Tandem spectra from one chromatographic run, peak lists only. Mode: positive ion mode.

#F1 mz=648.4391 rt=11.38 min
648.4414 100
337.1042 7
409.2730 5
563.3772 4
351.7326 4
389.2505 4
621.4216 4
505.3320 3
496.3310 3
467.3134 3

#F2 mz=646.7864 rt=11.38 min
337.1052 100
313.1998 85
409.2609 82
447.2966 69
563.3735 67
467.3097 65
438.7945 61
438.2853 60
496.3336 60
621.4086 60

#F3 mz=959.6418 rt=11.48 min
959.6365 100
649.4207 7
99.0839 7
475.2920 7
957.6387 6
707.4581 5
881.5878 5
824.5484 5
87.0472 4
765.4985 4

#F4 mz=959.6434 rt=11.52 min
959.6417 100
87.0453 7
417.2483 7
957.1675 7
200.1222 6
707.4553 6
795.5387 6
534.3307 6

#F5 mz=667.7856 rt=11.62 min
667.7865 100
438.2753 5
651.7709 4
475.2857 4
622.0287 4
496.3225 4
652.1019 3
510.3313 3
380.2415 3
417.2455 3

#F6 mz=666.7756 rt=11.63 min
666.7701 100
496.3286 10
447.2959 10
438.2854 7
622.0352 6
505.3340 6

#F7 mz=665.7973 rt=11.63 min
389.2539 100
505.3435 90
651.7606 80
649.4222 73
380.2463 72
563.3761 68
583.3915 66
568.3735 65
475.2835 62

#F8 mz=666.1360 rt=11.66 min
389.2488 100
554.3651 99
467.3053 96
438.2928 90
496.3389 87
563.3830 68
447.2860 64
651.7700 63
652.4307 57
505.3401 55

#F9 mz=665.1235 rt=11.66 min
651.7775 100
621.4222 87
447.2930 86
651.4328 72
496.3312 72
438.2915 71
87.0458 66
533.3307 58
505.3404 54
136.0579 51

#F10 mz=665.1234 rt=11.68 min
467.3122 100
621.4168 52
505.3389 40
496.8358 38
525.3494 35
475.2931 35
371.2424 34
438.2922 34
409.2706 33
591.3816 32

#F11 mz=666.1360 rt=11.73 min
438.2913 100
505.3399 71
496.3291 68
389.2520 66
621.4200 65
380.2480 63
447.2999 58
380.7508 50
186.1272 48
371.2374 45

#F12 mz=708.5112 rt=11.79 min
607.3915 100
663.4542 94
551.3275 88
495.2682 59
664.4583 59
608.3956 44
552.3301 35
496.2692 19
665.4557 11
708.5104 10

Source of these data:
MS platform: maXis
Method: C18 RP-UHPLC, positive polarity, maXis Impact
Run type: blank
Title: GFOP - Food - Plate9 complex
MassIVE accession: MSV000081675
